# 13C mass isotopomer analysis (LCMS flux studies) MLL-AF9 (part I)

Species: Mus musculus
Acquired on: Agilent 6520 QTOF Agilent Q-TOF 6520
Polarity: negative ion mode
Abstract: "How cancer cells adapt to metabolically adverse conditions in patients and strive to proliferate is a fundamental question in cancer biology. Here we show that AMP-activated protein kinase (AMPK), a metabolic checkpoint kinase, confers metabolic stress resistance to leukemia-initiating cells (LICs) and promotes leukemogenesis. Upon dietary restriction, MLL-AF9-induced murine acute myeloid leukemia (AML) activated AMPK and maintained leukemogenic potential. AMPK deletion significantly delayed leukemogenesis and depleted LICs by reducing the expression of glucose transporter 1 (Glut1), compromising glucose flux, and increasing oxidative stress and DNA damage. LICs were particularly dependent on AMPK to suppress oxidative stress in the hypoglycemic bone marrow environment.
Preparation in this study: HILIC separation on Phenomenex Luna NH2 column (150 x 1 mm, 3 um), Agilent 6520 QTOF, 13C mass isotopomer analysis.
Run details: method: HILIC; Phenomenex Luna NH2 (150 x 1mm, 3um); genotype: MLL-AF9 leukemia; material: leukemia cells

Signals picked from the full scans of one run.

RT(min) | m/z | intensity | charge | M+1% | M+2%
9.87 | 834.528 | 9.3e3 | - | - | -
9.89 | 154.061 | 3.4e4 | 1 | 9 | -
9.89 | 217.082 | 1.0e4 | - | - | -
9.89 | 203.066 | 8.4e3 | - | - | -
9.91 | 673.480 | 9.7e3 | 1 | 45 | 23
9.92 | 194.039 | 9.3e3 | - | - | -
9.92 | 714.507 | 7.8e3 | - | - | -
9.94 | 175.049 | 6.8e3 | - | - | -
9.96 | 219.091 | 9.0e3 | - | - | -
9.99 | 647.464 | 1.7e4 | - | - | -
10.01 | 192.032 | 1.9e4 | - | - | -
10.04 | 187.071 | 1.7e4 | - | - | -
10.06 | 350.108 | 7.1e3 | 1 | 19 | -
10.12 | 272.006 | 6.5e3 | - | - | -
10.17 | 214.047 | 8.5e4 | 1 | 7 | 2
10.17 | 576.496 | 2.6e4 | 1 | 44 | -
10.17 | 582.519 | 9.1e3 | - | - | -
10.21 | 580.513 | 1.1e4 | 1 | 53 | -
10.29 | 325.032 | 7.9e3 | - | - | -
10.82 | 135.029 | 1.7e4 | - | - | -
11.06 | 245.042 | 1.6e4 | 1 | 8 | -
11.16 | 268.800 | 1.4e4 | - | - | -
11.16 | 270.796 | 8.1e3 | - | - | -
11.17 | 141.016 | 4.6e4 | - | - | -
11.17 | 116.972 | 6.8e3 | - | - | -
11.19 | 266.802 | 8.3e3 | - | - | -
11.21 | 92.927 | 7.6e3 | - | - | -
11.29 | 59.014 | 1.1e4 | - | - | -
11.41 | 380.256 | 7.4e3 | 1 | 25 | 16
11.47 | 151.025 | 6.7e4 | 1 | 9 | -
11.74 | 245.042 | 9.0e4 | 1 | 7 | 13
11.76 | 191.066 | 8.0e3 | - | - | -
11.79 | 233.077 | 6.4e3 | 1 | 12 | 19
11.84 | 195.050 | 8.7e4 | 1 | 7 | 3
11.84 | 299.024 | 1.5e4 | 1 | 14 | 7
11.87 | 330.918 | 6.7e3 | - | - | -
11.99 | 308.097 | 4.5e4 | 1 | 16 | -
12.01 | 310.104 | 1.6e4 | 1 | 26 | -
12.01 | 312.111 | 9.6e3 | 1 | 22 | -
12.09 | 195.050 | 2.8e4 | 1 | 8 | 3
12.12 | 290.087 | 4.7e4 | 1 | 13 | 4
12.12 | 326.063 | 1.7e4 | - | - | -
12.17 | 258.920 | 1.8e4 | - | - | -
12.44 | 287.051 | 3.2e4 | 1 | 21 | 10
12.44 | 111.019 | 1.5e4 | 1 | 8 | -
12.46 | 267.071 | 9.2e3 | - | - | -
12.52 | 193.035 | 1.4e4 | 1 | 8 | -
12.57 | 173.103 | 4.9e4 | - | - | -
12.64 | 131.082 | 1.1e4 | - | - | -
12.71 | 167.020 | 6.0e4 | 1 | 8 | 2
12.72 | 794.547 | 9.3e3 | - | - | -
12.74 | 333.059 | 1.4e4 | 1 | 13 | 11
12.94 | 287.048 | 5.5e4 | 1 | 15 | 20
12.94 | 189.987 | 1.3e4 | 1 | 8 | 45
12.96 | 132.029 | 4.1e5 | 1 | 7 | 9
12.96 | 115.003 | 2.5e4 | - | - | -
12.96 | 88.040 | 1.2e4 | 1 | 9 | 6
12.96 | 114.019 | 1.0e4 | - | - | -
13.01 | 301.064 | 3.5e4 | 1 | 15 | -
13.06 | 331.052 | 9.6e3 | 1 | 16 | -
13.07 | 146.045 | 1.3e6 | 1 | 7 | 10
13.07 | 128.034 | 1.8e5 | 1 | 9 | 10
13.07 | 168.027 | 2.5e4 | - | - | -
13.07 | 337.061 | 1.6e4 | 1 | 15 | -
13.09 | 315.080 | 7.8e4 | 1 | 16 | 22
13.09 | 102.056 | 1.2e4 | 1 | 15 | -
13.09 | 150.058 | 7.1e3 | - | - | -
13.12 | 204.003 | 2.9e4 | 1 | 10 | 45
13.29 | 574.496 | 7.7e3 | 1 | 42 | -
13.36 | 540.052 | 5.4e4 | 1 | 30 | 19
13.36 | 576.029 | 7.7e3 | 1 | 38 | 55
13.36 | 662.100 | 7.6e3 | 1 | 41 | 30
13.36 | 544.066 | 6.9e3 | - | - | -
13.37 | 720.059 | 8.8e3 | 1 | 41 | 58
13.41 | 523.076 | 3.7e4 | 1 | 21 | 38
13.42 | 545.059 | 8.5e3 | - | - | -
13.42 | 473.082 | 7.7e3 | 1 | 19 | 10
13.61 | 325.032 | 7.4e3 | - | - | -
13.64 | 519.109 | 9.8e3 | 1 | 41 | 59
13.71 | 441.131 | 2.4e4 | 1 | 35 | 47
13.81 | 903.463 | 1.5e4 | - | - | -
13.86 | 903.964 | 1.4e4 | 2 | 70 | -
13.86 | 247.040 | 1.1e4 | - | - | -
13.96 | 634.245 | 1.1e4 | - | - | -
13.97 | 616.234 | 1.5e4 | 1 | 29 | -
14.02 | 258.920 | 1.9e4 | 1 | 20 | -
14.02 | 330.918 | 7.2e3 | - | - | -
14.04 | 208.933 | 7.0e3 | - | - | -
14.14 | 445.051 | 5.2e4 | 1 | 18 | 8
14.14 | 249.051 | 2.1e4 | 1 | 13 | -
14.14 | 271.103 | 7.3e3 | - | - | -
14.16 | 289.113 | 5.0e4 | 1 | 16 | 8
14.21 | 258.036 | 1.1e4 | 1 | 12 | -
14.22 | 242.078 | 1.0e4 | 1 | 11 | -
14.22 | 171.006 | 6.4e3 | - | - | -
14.24 | 168.042 | 7.6e4 | 1 | 5 | 1
14.24 | 272.055 | 1.1e4 | - | - | -
14.26 | 218.034 | 2.1e4 | - | - | -
14.27 | 220.032 | 7.6e3 | 1 | 8 | -
14.27 | 469.284 | 7.5e3 | - | - | -
